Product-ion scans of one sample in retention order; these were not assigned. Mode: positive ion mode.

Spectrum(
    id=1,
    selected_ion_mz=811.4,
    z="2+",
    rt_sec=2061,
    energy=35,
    data=[
    (666.5, 18),
    (680.2, 57),
    (680.9, 21),
    (722.8, 12),
    (736.8, 100),
    (737.5, 33),
    (788.5, 22),
    (793.5, 11),
    (1165.5, 17),
    (1222.5, 10)
]
)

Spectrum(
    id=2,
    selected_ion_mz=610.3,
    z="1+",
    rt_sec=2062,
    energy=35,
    data=[
    (195.1, 17),
    (366.2, 11),
    (368.1, 11),
    (397.2, 56),
    (398.2, 100),
    (436.2, 11),
    (437.2, 12),
    (448.2, 62),
    (449.2, 99),
    (578.3, 38)
]
)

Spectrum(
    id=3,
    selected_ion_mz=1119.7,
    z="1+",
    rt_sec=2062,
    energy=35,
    data=[
    (455.1, 58),
    (486.1, 37),
    (650.4, 40),
    (795.1, 100),
    (812.8, 38),
    (956.9, 52),
    (1101.4, 68)
]
)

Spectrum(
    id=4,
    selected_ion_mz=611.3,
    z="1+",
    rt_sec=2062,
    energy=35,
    data=[
    (195.1, 17),
    (196.2, 10),
    (366.2, 12),
    (397.2, 41),
    (398.3, 69),
    (399.3, 82),
    (448.2, 21),
    (449.2, 76),
    (450.3, 100),
    (579.3, 47)
]
)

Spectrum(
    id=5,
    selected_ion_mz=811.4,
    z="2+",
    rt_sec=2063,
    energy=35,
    data=[
    (666.2, 12),
    (679.8, 9),
    (680.5, 50),
    (723.0, 13),
    (736.3, 16),
    (736.9, 100),
    (788.6, 17),
    (1164.4, 7),
    (1165.5, 16),
    (1222.5, 7)
]
)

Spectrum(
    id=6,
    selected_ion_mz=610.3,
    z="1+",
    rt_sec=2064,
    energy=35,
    data=[
    (195.2, 17),
    (366.2, 11),
    (369.2, 9),
    (397.2, 60),
    (398.2, 97),
    (436.1, 11),
    (437.2, 12),
    (448.2, 70),
    (449.3, 100),
    (578.2, 34)
]
)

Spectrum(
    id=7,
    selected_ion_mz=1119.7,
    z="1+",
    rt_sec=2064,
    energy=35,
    data=[
    (601.2, 8),
    (877.1, 69),
    (899.7, 24),
    (1072.8, 12),
    (1078.8, 9),
    (1100.7, 100)
]
)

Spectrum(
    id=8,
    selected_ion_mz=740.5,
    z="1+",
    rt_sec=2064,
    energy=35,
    data=[
    (599.4, 100)
]
)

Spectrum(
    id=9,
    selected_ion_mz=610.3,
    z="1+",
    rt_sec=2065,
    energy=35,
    data=[
    (195.1, 13),
    (365.2, 10),
    (366.3, 14),
    (397.2, 58),
    (398.2, 100),
    (437.2, 12),
    (448.2, 66),
    (449.2, 96),
    (577.5, 9),
    (578.4, 31)
]
)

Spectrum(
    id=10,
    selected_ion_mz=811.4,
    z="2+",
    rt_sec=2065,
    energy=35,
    data=[
    (666.5, 12),
    (680.1, 54),
    (681.0, 11),
    (722.7, 13),
    (736.6, 100),
    (737.4, 22),
    (788.2, 18),
    (1164.5, 14),
    (1165.4, 15),
    (1222.5, 7)
]
)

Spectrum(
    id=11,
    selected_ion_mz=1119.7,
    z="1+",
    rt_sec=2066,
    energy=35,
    data=[
    (503.6, 15),
    (582.3, 11),
    (956.6, 17),
    (972.6, 47),
    (1060.5, 36),
    (1073.4, 51),
    (1074.5, 100),
    (1101.3, 15)
]
)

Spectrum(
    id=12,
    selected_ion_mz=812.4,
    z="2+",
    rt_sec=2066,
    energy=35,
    data=[
    (666.7, 15),
    (680.2, 20),
    (681.1, 54),
    (723.7, 14),
    (737.0, 62),
    (737.9, 100),
    (789.3, 37),
    (794.6, 17),
    (1166.5, 14),
    (1167.6, 14)
]
)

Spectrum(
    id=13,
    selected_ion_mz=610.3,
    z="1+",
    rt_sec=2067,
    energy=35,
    data=[
    (195.1, 18),
    (365.3, 9),
    (366.2, 14),
    (397.3, 64),
    (398.3, 100),
    (436.3, 13),
    (437.3, 12),
    (448.2, 66),
    (449.3, 93),
    (578.2, 33)
]
)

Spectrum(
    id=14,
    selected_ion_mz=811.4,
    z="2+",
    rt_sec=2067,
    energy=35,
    data=[
    (666.3, 14),
    (680.2, 38),
    (680.9, 15),
    (722.8, 9),
    (736.9, 100),
    (788.2, 14),
    (793.4, 8),
    (1066.4, 6),
    (1165.6, 19),
    (1222.6, 7)
]
)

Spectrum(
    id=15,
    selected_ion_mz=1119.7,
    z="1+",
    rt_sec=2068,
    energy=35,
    data=[
    (578.2, 76),
    (956.8, 100)
]
)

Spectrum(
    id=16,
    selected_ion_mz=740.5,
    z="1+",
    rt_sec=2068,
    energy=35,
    data=[
    (599.4, 100)
]
)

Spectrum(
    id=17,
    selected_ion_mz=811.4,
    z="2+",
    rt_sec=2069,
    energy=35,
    data=[
    (666.4, 20),
    (680.2, 55),
    (681.0, 12),
    (722.7, 11),
    (736.7, 100),
    (737.4, 38),
    (788.5, 25),
    (793.6, 11),
    (1164.6, 10),
    (1165.5, 17)
]
)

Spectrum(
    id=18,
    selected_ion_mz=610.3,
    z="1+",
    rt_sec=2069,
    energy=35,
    data=[
    (195.1, 14),
    (236.2, 9),
    (366.2, 12),
    (397.2, 54),
    (398.2, 96),
    (436.2, 10),
    (437.2, 11),
    (448.2, 67),
    (449.2, 100),
    (578.2, 38)
]
)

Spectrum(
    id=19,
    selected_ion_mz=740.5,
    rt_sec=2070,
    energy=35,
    data=[
    (599.4, 100)
]
)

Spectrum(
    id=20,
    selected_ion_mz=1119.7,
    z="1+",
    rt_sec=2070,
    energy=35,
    data=[
    (601.1, 17),
    (969.5, 54),
    (1024.3, 47),
    (1087.3, 20),
    (1101.4, 100)
]
)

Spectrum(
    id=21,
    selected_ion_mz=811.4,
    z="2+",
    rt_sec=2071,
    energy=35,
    data=[
    (666.1, 12),
    (680.2, 45),
    (681.0, 19),
    (722.8, 13),
    (736.3, 13),
    (737.0, 100),
    (788.5, 20),
    (1164.5, 8),
    (1165.6, 18),
    (1222.6, 9)
]
)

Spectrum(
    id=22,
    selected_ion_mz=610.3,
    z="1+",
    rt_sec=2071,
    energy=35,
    data=[
    (195.2, 15),
    (366.3, 14),
    (369.2, 9),
    (397.2, 66),
    (398.2, 97),
    (436.2, 10),
    (437.2, 13),
    (448.2, 72),
    (449.2, 100),
    (578.3, 32)
]
)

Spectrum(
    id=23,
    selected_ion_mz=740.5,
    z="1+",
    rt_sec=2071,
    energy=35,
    data=[
    (599.4, 100)
]
)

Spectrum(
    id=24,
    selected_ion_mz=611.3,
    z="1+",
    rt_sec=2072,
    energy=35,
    data=[
    (195.2, 15),
    (367.2, 15),
    (397.2, 36),
    (398.3, 75),
    (399.3, 76),
    (438.2, 15),
    (448.3, 35),
    (449.2, 69),
    (450.2, 100),
    (579.4, 37)
]
)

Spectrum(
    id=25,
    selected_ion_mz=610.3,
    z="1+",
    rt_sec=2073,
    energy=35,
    data=[
    (195.1, 19),
    (365.2, 11),
    (366.3, 14),
    (397.2, 75),
    (398.2, 100),
    (437.3, 13),
    (448.2, 93),
    (449.2, 95),
    (577.2, 11),
    (578.3, 34)
]
)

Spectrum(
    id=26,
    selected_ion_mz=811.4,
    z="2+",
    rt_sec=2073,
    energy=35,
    data=[
    (666.2, 15),
    (680.5, 57),
    (723.1, 13),
    (736.7, 100),
    (737.4, 42),
    (788.3, 18),
    (794.0, 11),
    (1164.6, 11),
    (1165.5, 19),
    (1222.5, 10)
]
)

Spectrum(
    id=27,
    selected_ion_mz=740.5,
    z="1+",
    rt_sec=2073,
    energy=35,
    data=[
    (599.4, 100)
]
)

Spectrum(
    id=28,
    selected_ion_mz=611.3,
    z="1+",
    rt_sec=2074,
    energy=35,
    data=[
    (195.1, 17),
    (367.3, 9),
    (397.1, 41),
    (398.2, 72),
    (399.3, 86),
    (438.2, 12),
    (448.2, 23),
    (449.2, 70),
    (450.2, 100),
    (579.3, 42)
]
)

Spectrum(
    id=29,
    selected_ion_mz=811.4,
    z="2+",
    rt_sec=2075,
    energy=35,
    data=[
    (666.4, 13),
    (680.2, 38),
    (680.9, 13),
    (722.7, 9),
    (736.9, 100),
    (788.3, 11),
    (789.0, 8),
    (793.5, 8),
    (1066.5, 6),
    (1165.5, 14)
]
)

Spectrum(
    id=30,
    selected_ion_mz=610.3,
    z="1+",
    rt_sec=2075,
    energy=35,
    data=[
    (195.1, 14),
    (196.3, 9),
    (366.2, 12),
    (369.2, 9),
    (397.2, 44),
    (398.2, 88),
    (437.2, 13),
    (448.2, 46),
    (449.2, 100),
    (578.2, 31)
]
)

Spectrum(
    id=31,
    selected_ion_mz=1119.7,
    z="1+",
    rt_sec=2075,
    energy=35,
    data=[
    (338.0, 31),
    (345.4, 100),
    (752.3, 30),
    (756.0, 80),
    (773.6, 32),
    (810.4, 55),
    (939.1, 17),
    (1073.6, 96),
    (1075.3, 63),
    (1101.7, 45)
]
)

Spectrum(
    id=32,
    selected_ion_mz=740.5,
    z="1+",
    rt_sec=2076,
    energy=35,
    data=[
    (599.5, 100)
]
)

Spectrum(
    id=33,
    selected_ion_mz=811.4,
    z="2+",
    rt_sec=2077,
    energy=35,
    data=[
    (666.3, 12),
    (679.8, 8),
    (680.5, 48),
    (722.8, 11),
    (736.9, 100),
    (788.3, 14),
    (793.6, 10),
    (1066.5, 7),
    (1164.5, 9),
    (1165.5, 13)
]
)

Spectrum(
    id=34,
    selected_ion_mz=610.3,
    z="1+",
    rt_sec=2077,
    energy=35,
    data=[
    (195.1, 18),
    (366.2, 11),
    (369.2, 10),
    (397.2, 65),
    (398.2, 96),
    (436.2, 10),
    (437.2, 14),
    (448.2, 68),
    (449.2, 100),
    (578.2, 38)
]
)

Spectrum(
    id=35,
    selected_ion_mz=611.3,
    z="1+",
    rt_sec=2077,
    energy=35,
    data=[
    (195.2, 13),
    (366.2, 12),
    (367.2, 11),
    (397.2, 37),
    (398.3, 63),
    (399.3, 89),
    (448.3, 23),
    (449.2, 59),
    (450.2, 100),
    (579.2, 45)
]
)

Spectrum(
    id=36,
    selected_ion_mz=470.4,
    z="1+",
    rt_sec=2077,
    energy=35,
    data=[
    (258.8, 100),
    (301.6, 30),
    (318.7, 37),
    (347.0, 37),
    (368.8, 32),
    (388.9, 57),
    (421.4, 35),
    (429.3, 66),
    (452.2, 58),
    (453.1, 36)
]
)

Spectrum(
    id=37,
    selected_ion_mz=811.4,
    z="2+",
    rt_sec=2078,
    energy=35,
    data=[
    (666.2, 16),
    (680.2, 55),
    (681.0, 17),
    (722.9, 19),
    (736.7, 100),
    (737.6, 31),
    (788.5, 22),
    (793.7, 12),
    (1164.4, 11),
    (1165.5, 19)
]
)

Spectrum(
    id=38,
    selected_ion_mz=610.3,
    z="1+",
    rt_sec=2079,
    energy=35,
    data=[
    (195.1, 16),
    (366.3, 13),
    (397.2, 77),
    (398.2, 90),
    (436.2, 10),
    (437.1, 12),
    (448.2, 86),
    (449.3, 100),
    (577.2, 12),
    (578.3, 35)
]
)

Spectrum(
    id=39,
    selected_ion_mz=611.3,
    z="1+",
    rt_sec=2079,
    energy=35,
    data=[
    (195.1, 14),
    (196.2, 10),
    (397.2, 39),
    (398.3, 76),
    (399.3, 79),
    (438.2, 12),
    (448.3, 31),
    (449.3, 80),
    (450.2, 100),
    (579.3, 44)
]
)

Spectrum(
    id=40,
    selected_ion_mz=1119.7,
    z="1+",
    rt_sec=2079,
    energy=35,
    data=[
    (767.7, 100),
    (812.4, 20),
    (885.4, 9),
    (955.3, 72),
    (990.4, 42),
    (1007.0, 34)
]
)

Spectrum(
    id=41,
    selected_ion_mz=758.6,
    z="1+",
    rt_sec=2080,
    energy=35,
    data=[
    (419.4, 41),
    (422.4, 16),
    (478.3, 100),
    (496.3, 97),
    (502.0, 38),
    (504.1, 23),
    (575.2, 20),
    (575.9, 39),
    (587.5, 48),
    (617.6, 21)
]
)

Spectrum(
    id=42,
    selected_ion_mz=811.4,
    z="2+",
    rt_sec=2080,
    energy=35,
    data=[
    (666.3, 19),
    (680.3, 56),
    (680.9, 15),
    (722.7, 17),
    (736.8, 100),
    (737.5, 29),
    (788.5, 22),
    (793.6, 10),
    (1165.6, 20),
    (1222.5, 10)
]
)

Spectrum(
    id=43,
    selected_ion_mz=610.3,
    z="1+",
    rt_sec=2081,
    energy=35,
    data=[
    (195.1, 17),
    (366.1, 11),
    (369.2, 9),
    (397.2, 58),
    (398.3, 94),
    (436.1, 10),
    (437.2, 12),
    (448.2, 75),
    (449.2, 100),
    (578.2, 35)
]
)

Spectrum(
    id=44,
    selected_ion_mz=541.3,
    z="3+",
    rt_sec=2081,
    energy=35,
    data=[
    (491.3, 12),
    (497.8, 6),
    (509.7, 9),
    (525.5, 5),
    (680.0, 7),
    (736.5, 100)
]
)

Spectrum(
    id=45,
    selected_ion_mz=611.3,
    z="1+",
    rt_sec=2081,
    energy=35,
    data=[
    (195.1, 12),
    (367.3, 13),
    (397.3, 41),
    (398.2, 64),
    (399.2, 85),
    (438.1, 13),
    (448.2, 17),
    (449.2, 75),
    (450.1, 100),
    (579.4, 39)
]
)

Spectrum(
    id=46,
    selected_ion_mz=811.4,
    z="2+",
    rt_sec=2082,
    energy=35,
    data=[
    (666.2, 17),
    (680.2, 51),
    (680.9, 19),
    (722.8, 13),
    (736.7, 100),
    (737.4, 23),
    (788.5, 24),
    (794.0, 8),
    (1164.4, 10),
    (1165.5, 17)
]
)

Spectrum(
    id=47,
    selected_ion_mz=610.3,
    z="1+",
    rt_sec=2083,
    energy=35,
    data=[
    (195.2, 16),
    (236.2, 10),
    (366.2, 12),
    (397.2, 63),
    (398.2, 100),
    (436.2, 9),
    (437.2, 11),
    (448.2, 69),
    (449.2, 99),
    (578.3, 34)
]
)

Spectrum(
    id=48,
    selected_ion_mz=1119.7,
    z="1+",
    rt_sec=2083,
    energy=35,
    data=[
    (812.6, 65),
    (825.9, 15),
    (938.3, 100),
    (957.3, 40),
    (990.8, 16)
]
)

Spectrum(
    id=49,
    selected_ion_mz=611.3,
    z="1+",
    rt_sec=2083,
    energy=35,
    data=[
    (195.0, 14),
    (367.2, 10),
    (397.2, 40),
    (398.2, 61),
    (399.3, 84),
    (437.1, 13),
    (448.2, 24),
    (449.2, 67),
    (450.2, 100),
    (579.2, 40)
]
)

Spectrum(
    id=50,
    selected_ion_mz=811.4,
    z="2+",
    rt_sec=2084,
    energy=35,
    data=[
    (666.2, 14),
    (680.2, 53),
    (680.9, 9),
    (722.9, 24),
    (736.7, 100),
    (737.5, 35),
    (788.4, 18),
    (794.1, 15),
    (1164.5, 10),
    (1165.5, 16)
]
)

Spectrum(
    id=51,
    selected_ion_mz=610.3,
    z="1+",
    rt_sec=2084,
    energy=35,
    data=[
    (195.1, 19),
    (365.2, 13),
    (366.2, 11),
    (397.2, 84),
    (398.2, 100),
    (437.1, 12),
    (448.2, 93),
    (449.2, 100),
    (577.3, 12),
    (578.2, 36)
]
)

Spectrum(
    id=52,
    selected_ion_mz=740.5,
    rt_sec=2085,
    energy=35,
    data=[
    (599.4, 100)
]
)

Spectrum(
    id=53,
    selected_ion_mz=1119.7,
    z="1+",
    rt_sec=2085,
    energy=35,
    data=[
    (517.4, 39),
    (811.8, 29),
    (822.5, 61),
    (1041.1, 100)
]
)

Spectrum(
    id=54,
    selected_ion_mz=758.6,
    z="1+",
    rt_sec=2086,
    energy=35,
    data=[
    (280.9, 6),
    (378.3, 20),
    (478.0, 27),
    (495.9, 16),
    (502.7, 100),
    (520.3, 15),
    (610.1, 30),
    (617.4, 14),
    (676.7, 14),
    (740.3, 34)
]
)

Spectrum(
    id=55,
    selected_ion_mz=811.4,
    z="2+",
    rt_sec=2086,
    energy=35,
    data=[
    (666.4, 13),
    (680.2, 35),
    (680.9, 17),
    (722.8, 11),
    (736.9, 100),
    (788.4, 20),
    (793.6, 7),
    (1164.5, 7),
    (1165.5, 15),
    (1222.5, 6)
]
)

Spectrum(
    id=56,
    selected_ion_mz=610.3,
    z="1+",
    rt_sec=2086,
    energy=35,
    data=[
    (195.2, 17),
    (366.2, 16),
    (369.4, 11),
    (397.2, 74),
    (398.2, 100),
    (436.3, 13),
    (437.2, 11),
    (448.2, 74),
    (449.2, 96),
    (578.2, 34)
]
)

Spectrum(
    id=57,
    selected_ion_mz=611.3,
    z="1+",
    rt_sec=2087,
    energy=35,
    data=[
    (195.1, 14),
    (367.3, 13),
    (397.3, 41),
    (398.2, 64),
    (399.3, 100),
    (448.4, 26),
    (449.3, 78),
    (450.2, 88),
    (578.8, 12),
    (579.4, 39)
]
)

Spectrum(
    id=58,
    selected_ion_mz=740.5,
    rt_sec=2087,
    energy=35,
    data=[
    (599.4, 100)
]
)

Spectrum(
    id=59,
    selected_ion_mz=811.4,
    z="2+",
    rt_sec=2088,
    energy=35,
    data=[
    (666.2, 15),
    (680.2, 53),
    (681.0, 15),
    (723.0, 16),
    (736.7, 100),
    (737.5, 25),
    (788.2, 13),
    (788.9, 9),
    (1164.5, 7),
    (1165.5, 17)
]
)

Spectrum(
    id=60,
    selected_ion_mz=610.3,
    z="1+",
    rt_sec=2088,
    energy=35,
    data=[
    (195.1, 18),
    (366.2, 14),
    (368.2, 12),
    (397.3, 86),
    (398.2, 98),
    (436.1, 12),
    (448.2, 84),
    (449.2, 100),
    (577.4, 12),
    (578.2, 39)
]
)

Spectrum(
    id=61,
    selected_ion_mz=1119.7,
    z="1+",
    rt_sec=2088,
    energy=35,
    data=[
    (534.9, 27),
    (582.4, 32),
    (683.4, 56),
    (812.3, 90),
    (906.4, 86),
    (957.3, 100),
    (1018.0, 23),
    (1026.6, 64),
    (1101.5, 76)
]
)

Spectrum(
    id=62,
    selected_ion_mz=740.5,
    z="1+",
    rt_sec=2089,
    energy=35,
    data=[
    (599.4, 100)
]
)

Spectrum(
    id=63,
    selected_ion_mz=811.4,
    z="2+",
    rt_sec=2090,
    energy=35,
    data=[
    (666.3, 17),
    (680.2, 53),
    (681.1, 19),
    (736.7, 100),
    (737.4, 43),
    (788.4, 20),
    (793.6, 12),
    (1164.8, 14),
    (1165.6, 17),
    (1222.6, 11)
]
)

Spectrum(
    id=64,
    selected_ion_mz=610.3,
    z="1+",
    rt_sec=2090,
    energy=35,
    data=[
    (195.1, 16),
    (366.2, 16),
    (397.2, 56),
    (398.2, 90),
    (436.2, 10),
    (437.2, 12),
    (448.2, 67),
    (449.2, 100),
    (577.8, 15),
    (578.4, 24)
]
)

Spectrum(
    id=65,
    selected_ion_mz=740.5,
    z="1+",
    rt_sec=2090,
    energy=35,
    data=[
    (599.4, 100)
]
)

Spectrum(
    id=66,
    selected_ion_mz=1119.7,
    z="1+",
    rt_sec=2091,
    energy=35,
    data=[
    (596.6, 35),
    (791.0, 86),
    (809.0, 100),
    (817.2, 56),
    (828.5, 40),
    (935.3, 64),
    (957.1, 35),
    (990.5, 58)
]
)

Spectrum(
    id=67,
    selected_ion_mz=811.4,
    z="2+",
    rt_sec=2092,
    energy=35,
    data=[
    (666.2, 12),
    (679.8, 9),
    (680.5, 44),
    (722.7, 12),
    (736.9, 100),
    (788.5, 19),
    (794.1, 6),
    (1164.5, 8),
    (1165.4, 14),
    (1222.5, 6)
]
)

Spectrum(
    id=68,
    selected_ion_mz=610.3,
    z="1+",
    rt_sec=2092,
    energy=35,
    data=[
    (195.1, 10),
    (196.1, 7),
    (366.3, 9),
    (369.2, 9),
    (397.2, 41),
    (398.2, 85),
    (437.1, 13),
    (448.2, 53),
    (449.2, 100),
    (578.3, 34)
]
)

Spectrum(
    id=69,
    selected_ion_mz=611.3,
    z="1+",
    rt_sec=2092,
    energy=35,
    data=[
    (195.2, 13),
    (397.2, 30),
    (398.2, 60),
    (399.2, 77),
    (437.1, 9),
    (438.2, 12),
    (448.1, 14),
    (449.2, 63),
    (450.2, 100),
    (579.3, 33)
]
)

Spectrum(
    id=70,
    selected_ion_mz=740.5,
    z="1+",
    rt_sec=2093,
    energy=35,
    data=[
    (598.9, 4),
    (599.5, 100)
]
)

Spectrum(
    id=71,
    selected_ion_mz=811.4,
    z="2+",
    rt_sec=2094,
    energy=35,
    data=[
    (666.1, 14),
    (680.4, 64),
    (723.1, 15),
    (736.3, 11),
    (737.0, 100),
    (788.6, 16),
    (793.9, 13),
    (1164.6, 8),
    (1165.5, 20),
    (1166.4, 9)
]
)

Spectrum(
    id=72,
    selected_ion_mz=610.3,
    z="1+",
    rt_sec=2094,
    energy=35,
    data=[
    (195.2, 16),
    (366.2, 11),
    (368.2, 8),
    (369.2, 8),
    (397.2, 57),
    (398.2, 100),
    (437.2, 13),
    (448.3, 65),
    (449.2, 85),
    (578.2, 34)
]
)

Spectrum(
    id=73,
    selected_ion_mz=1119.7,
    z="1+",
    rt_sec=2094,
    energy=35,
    data=[
    (828.4, 18),
    (875.7, 100),
    (973.9, 28),
    (1009.8, 77)
]
)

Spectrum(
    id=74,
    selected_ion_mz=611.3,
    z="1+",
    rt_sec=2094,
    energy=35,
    data=[
    (195.2, 14),
    (367.2, 13),
    (397.2, 37),
    (398.2, 72),
    (399.2, 82),
    (438.2, 11),
    (448.3, 24),
    (449.2, 76),
    (450.3, 100),
    (579.3, 45)
]
)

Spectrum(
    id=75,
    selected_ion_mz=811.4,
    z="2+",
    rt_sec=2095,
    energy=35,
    data=[
    (666.1, 15),
    (679.9, 22),
    (680.5, 42),
    (722.7, 16),
    (736.7, 100),
    (737.5, 25),
    (788.3, 20),
    (793.6, 12),
    (1164.4, 11),
    (1165.5, 20)
]
)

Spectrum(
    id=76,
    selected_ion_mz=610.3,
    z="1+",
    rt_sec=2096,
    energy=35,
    data=[
    (195.1, 19),
    (366.3, 14),
    (368.4, 9),
    (397.2, 64),
    (398.2, 91),
    (436.2, 11),
    (437.1, 14),
    (448.2, 65),
    (449.2, 100),
    (578.3, 35)
]
)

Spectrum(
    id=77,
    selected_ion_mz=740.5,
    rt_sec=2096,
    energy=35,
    data=[
    (599.4, 100)
]
)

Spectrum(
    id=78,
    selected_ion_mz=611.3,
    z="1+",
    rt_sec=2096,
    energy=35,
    data=[
    (195.1, 12),
    (369.2, 11),
    (397.2, 36),
    (398.2, 67),
    (399.3, 87),
    (437.1, 14),
    (448.2, 21),
    (449.2, 88),
    (450.3, 100),
    (579.3, 35)
]
)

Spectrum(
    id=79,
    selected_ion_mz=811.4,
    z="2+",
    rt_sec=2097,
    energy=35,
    data=[
    (666.5, 14),
    (680.2, 62),
    (680.9, 17),
    (722.7, 14),
    (736.4, 24),
    (737.2, 100),
    (788.2, 16),
    (793.6, 10),
    (1164.5, 11),
    (1165.5, 22)
]
)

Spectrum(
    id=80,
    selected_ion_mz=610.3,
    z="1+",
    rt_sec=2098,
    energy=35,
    data=[
    (195.1, 17),
    (366.3, 12),
    (369.2, 11),
    (397.2, 58),
    (398.2, 100),
    (436.3, 11),
    (437.3, 11),
    (448.2, 64),
    (449.2, 94),
    (578.2, 32)
]
)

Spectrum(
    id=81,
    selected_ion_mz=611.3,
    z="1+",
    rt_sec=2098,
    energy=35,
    data=[
    (195.1, 11),
    (366.2, 10),
    (397.2, 43),
    (398.3, 57),
    (399.2, 76),
    (438.2, 17),
    (448.2, 22),
    (449.2, 72),
    (450.3, 100),
    (579.3, 41)
]
)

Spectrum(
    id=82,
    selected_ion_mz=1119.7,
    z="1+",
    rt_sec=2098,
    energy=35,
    data=[
    (354.4, 32),
    (828.5, 100),
    (850.3, 57),
    (885.0, 9)
]
)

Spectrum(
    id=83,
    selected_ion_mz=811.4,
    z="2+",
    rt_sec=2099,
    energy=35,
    data=[
    (666.2, 15),
    (680.2, 62),
    (681.0, 16),
    (722.9, 16),
    (736.7, 100),
    (737.4, 39),
    (788.3, 18),
    (793.5, 12),
    (1165.5, 25),
    (1222.5, 11)
]
)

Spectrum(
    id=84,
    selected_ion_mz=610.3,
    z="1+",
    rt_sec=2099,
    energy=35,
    data=[
    (195.1, 15),
    (366.2, 15),
    (397.2, 65),
    (398.3, 96),
    (436.1, 10),
    (437.1, 14),
    (448.2, 71),
    (449.2, 100),
    (577.4, 9),
    (578.3, 31)
]
)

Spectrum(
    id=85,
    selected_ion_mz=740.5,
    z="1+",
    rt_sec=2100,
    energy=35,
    data=[
    (599.4, 100)
]
)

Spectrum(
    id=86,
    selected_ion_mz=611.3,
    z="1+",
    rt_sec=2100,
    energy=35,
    data=[
    (366.2, 13),
    (397.2, 42),
    (398.2, 72),
    (399.2, 90),
    (437.2, 14),
    (438.2, 12),
    (448.3, 21),
    (449.3, 75),
    (450.3, 100),
    (579.2, 48)
]
)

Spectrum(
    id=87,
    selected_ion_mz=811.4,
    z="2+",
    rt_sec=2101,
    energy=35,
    data=[
    (666.5, 14),
    (680.2, 60),
    (681.0, 14),
    (723.1, 13),
    (736.3, 29),
    (737.0, 100),
    (788.2, 18),
    (1164.5, 11),
    (1165.5, 17),
    (1222.5, 7)
]
)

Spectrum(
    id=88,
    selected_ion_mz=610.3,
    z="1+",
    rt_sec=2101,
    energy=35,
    data=[
    (195.1, 15),
    (365.3, 9),
    (366.3, 12),
    (369.3, 8),
    (397.3, 63),
    (398.2, 100),
    (437.3, 9),
    (448.2, 71),
    (449.2, 85),
    (578.3, 36)
]
)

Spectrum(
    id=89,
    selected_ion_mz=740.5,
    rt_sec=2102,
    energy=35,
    data=[
    (599.5, 100)
]
)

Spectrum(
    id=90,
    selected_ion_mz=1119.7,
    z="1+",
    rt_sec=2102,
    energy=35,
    data=[
    (422.4, 56),
    (524.3, 34),
    (618.8, 35),
    (707.4, 100),
    (798.5, 46),
    (828.3, 29),
    (923.5, 32),
    (939.7, 28),
    (1035.4, 49),
    (1073.5, 31)
]
)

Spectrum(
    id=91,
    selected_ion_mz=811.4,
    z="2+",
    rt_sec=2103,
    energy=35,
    data=[
    (666.2, 16),
    (680.2, 57),
    (681.0, 16),
    (722.9, 15),
    (736.7, 100),
    (737.4, 34),
    (788.4, 23),
    (1164.5, 8),
    (1165.5, 21),
    (1222.4, 10)
]
)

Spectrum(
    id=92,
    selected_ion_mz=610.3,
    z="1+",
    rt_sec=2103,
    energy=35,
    data=[
    (195.1, 17),
    (365.3, 10),
    (366.2, 12),
    (369.2, 10),
    (397.2, 70),
    (398.2, 82),
    (448.2, 68),
    (449.2, 100),
    (577.5, 10),
    (578.3, 38)
]
)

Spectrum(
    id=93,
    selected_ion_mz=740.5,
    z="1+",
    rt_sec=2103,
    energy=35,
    data=[
    (599.4, 100)
]
)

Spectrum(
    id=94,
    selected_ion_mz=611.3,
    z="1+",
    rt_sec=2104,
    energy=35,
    data=[
    (195.1, 15),
    (366.2, 12),
    (367.2, 13),
    (397.2, 43),
    (398.3, 77),
    (399.2, 84),
    (448.2, 29),
    (449.2, 80),
    (450.1, 100),
    (579.4, 35)
]
)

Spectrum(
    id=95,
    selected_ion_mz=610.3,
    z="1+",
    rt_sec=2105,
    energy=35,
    data=[
    (195.1, 17),
    (366.3, 14),
    (368.2, 7),
    (397.2, 52),
    (398.2, 100),
    (436.2, 9),
    (437.2, 13),
    (448.2, 54),
    (449.2, 97),
    (578.2, 29)
]
)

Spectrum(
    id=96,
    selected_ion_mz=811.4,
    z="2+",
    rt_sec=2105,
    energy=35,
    data=[
    (666.5, 11),
    (680.2, 53),
    (681.0, 19),
    (722.8, 17),
    (736.7, 100),
    (737.4, 28),
    (788.5, 29),
    (1164.5, 9),
    (1165.5, 21),
    (1222.5, 10)
]
)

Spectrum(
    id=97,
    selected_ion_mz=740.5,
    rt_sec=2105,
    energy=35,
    data=[
    (599.4, 100)
]
)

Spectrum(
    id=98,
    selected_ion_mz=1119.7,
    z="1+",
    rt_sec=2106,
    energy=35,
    data=[
    (534.9, 50),
    (740.4, 25),
    (744.6, 11),
    (829.9, 16),
    (956.2, 76),
    (957.2, 100),
    (1017.4, 24),
    (1033.3, 25)
]
)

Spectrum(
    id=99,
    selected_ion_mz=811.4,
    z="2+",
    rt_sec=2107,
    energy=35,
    data=[
    (666.1, 17),
    (680.1, 64),
    (681.0, 13),
    (722.6, 16),
    (736.3, 48),
    (737.0, 100),
    (788.5, 19),
    (793.2, 11),
    (1164.5, 17),
    (1165.4, 18)
]
)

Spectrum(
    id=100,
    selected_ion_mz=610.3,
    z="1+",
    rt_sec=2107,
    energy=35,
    data=[
    (195.2, 15),
    (366.2, 11),
    (369.1, 12),
    (397.2, 46),
    (398.2, 100),
    (437.2, 12),
    (448.1, 46),
    (449.3, 97),
    (578.3, 33),
    (593.3, 7)
]
)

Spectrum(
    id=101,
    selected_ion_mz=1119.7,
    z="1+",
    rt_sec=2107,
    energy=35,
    data=[
    (828.0, 8),
    (1101.5, 100)
]
)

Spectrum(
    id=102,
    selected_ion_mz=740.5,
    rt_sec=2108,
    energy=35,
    data=[
    (599.4, 100)
]
)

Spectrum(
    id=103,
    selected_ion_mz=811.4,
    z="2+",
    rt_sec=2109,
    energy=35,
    data=[
    (666.2, 10),
    (679.8, 9),
    (680.5, 50),
    (723.0, 14),
    (736.9, 100),
    (788.5, 17),
    (793.9, 6),
    (1164.5, 6),
    (1165.5, 14),
    (1222.5, 7)
]
)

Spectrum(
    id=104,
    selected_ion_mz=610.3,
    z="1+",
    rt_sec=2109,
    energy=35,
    data=[
    (195.2, 16),
    (366.3, 13),
    (369.2, 12),
    (397.2, 63),
    (398.2, 100),
    (436.2, 10),
    (437.2, 14),
    (448.2, 66),
    (449.2, 100),
    (578.3, 41)
]
)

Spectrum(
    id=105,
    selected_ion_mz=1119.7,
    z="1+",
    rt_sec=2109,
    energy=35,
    data=[
    (649.6, 26),
    (708.6, 36),
    (763.4, 76),
    (939.5, 35),
    (954.8, 29),
    (957.3, 88),
    (990.5, 100),
    (1076.6, 22),
    (1101.3, 66)
]
)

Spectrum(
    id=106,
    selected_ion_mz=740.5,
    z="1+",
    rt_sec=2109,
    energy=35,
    data=[
    (599.4, 100)
]
)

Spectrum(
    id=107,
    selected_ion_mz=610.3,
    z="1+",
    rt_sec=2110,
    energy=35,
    data=[
    (195.1, 16),
    (365.2, 7),
    (366.2, 12),
    (369.3, 10),
    (397.2, 55),
    (398.2, 100),
    (437.2, 13),
    (448.2, 56),
    (449.2, 97),
    (578.4, 35)
]
)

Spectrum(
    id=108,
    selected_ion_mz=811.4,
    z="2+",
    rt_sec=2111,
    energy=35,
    data=[
    (666.2, 16),
    (679.9, 21),
    (680.5, 46),
    (723.0, 14),
    (736.8, 100),
    (737.5, 27),
    (788.6, 22),
    (794.0, 9),
    (1164.5, 9),
    (1165.6, 21)
]
)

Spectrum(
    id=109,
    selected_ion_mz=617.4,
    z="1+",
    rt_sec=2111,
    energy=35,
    data=[
    (221.2, 10),
    (364.2, 4),
    (391.1, 3),
    (525.4, 100),
    (581.4, 6),
    (599.4, 33)
]
)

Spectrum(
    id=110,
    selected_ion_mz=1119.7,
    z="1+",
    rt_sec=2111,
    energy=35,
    data=[
    (654.6, 37),
    (777.2, 31),
    (862.1, 77),
    (990.0, 68),
    (1032.7, 100)
]
)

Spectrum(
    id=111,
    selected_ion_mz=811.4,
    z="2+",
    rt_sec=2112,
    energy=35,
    data=[
    (666.4, 15),
    (680.3, 56),
    (722.8, 13),
    (736.7, 100),
    (737.4, 25),
    (788.3, 14),
    (793.6, 13),
    (1164.5, 8),
    (1165.5, 16),
    (1222.5, 8)
]
)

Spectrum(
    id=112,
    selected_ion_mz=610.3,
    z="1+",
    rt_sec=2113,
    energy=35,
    data=[
    (195.1, 13),
    (365.2, 8),
    (366.3, 11),
    (369.2, 13),
    (397.2, 57),
    (398.3, 100),
    (437.2, 13),
    (448.2, 53),
    (449.2, 95),
    (578.3, 39)
]
)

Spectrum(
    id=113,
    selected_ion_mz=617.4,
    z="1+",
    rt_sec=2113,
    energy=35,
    data=[
    (221.2, 12),
    (225.2, 3),
    (299.2, 5),
    (364.3, 4),
    (507.3, 4),
    (525.4, 100),
    (563.4, 3),
    (581.4, 9),
    (599.4, 26)
]
)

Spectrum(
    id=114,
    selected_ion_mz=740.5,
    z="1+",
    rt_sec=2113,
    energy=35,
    data=[
    (599.4, 100)
]
)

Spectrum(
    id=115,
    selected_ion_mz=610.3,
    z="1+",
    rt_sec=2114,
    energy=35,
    data=[
    (195.2, 14),
    (365.3, 8),
    (366.3, 13),
    (369.2, 9),
    (397.2, 48),
    (398.2, 100),
    (437.2, 12),
    (448.2, 55),
    (449.2, 95),
    (578.2, 36)
]
)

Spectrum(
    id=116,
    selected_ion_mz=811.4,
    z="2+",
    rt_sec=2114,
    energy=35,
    data=[
    (666.3, 12),
    (680.4, 55),
    (722.9, 13),
    (728.2, 5),
    (736.9, 100),
    (788.5, 17),
    (793.9, 5),
    (1164.5, 7),
    (1165.5, 18),
    (1222.6, 9)
]
)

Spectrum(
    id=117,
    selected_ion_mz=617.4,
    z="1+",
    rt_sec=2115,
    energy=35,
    data=[
    (197.3, 3),
    (221.2, 10),
    (223.3, 3),
    (225.2, 3),
    (287.3, 4),
    (299.3, 5),
    (511.3, 5),
    (525.3, 100),
    (581.5, 7),
    (599.4, 28)
]
)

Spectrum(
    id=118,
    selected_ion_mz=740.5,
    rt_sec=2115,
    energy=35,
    data=[
    (599.4, 100)
]
)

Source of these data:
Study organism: Spinacia oleracea
MS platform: LTQ-FT (Thermo Fisher Scientific)
Run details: cultivar: Kurohaminstarland; tissue: leaf; organism: Spinacia oleracea
Data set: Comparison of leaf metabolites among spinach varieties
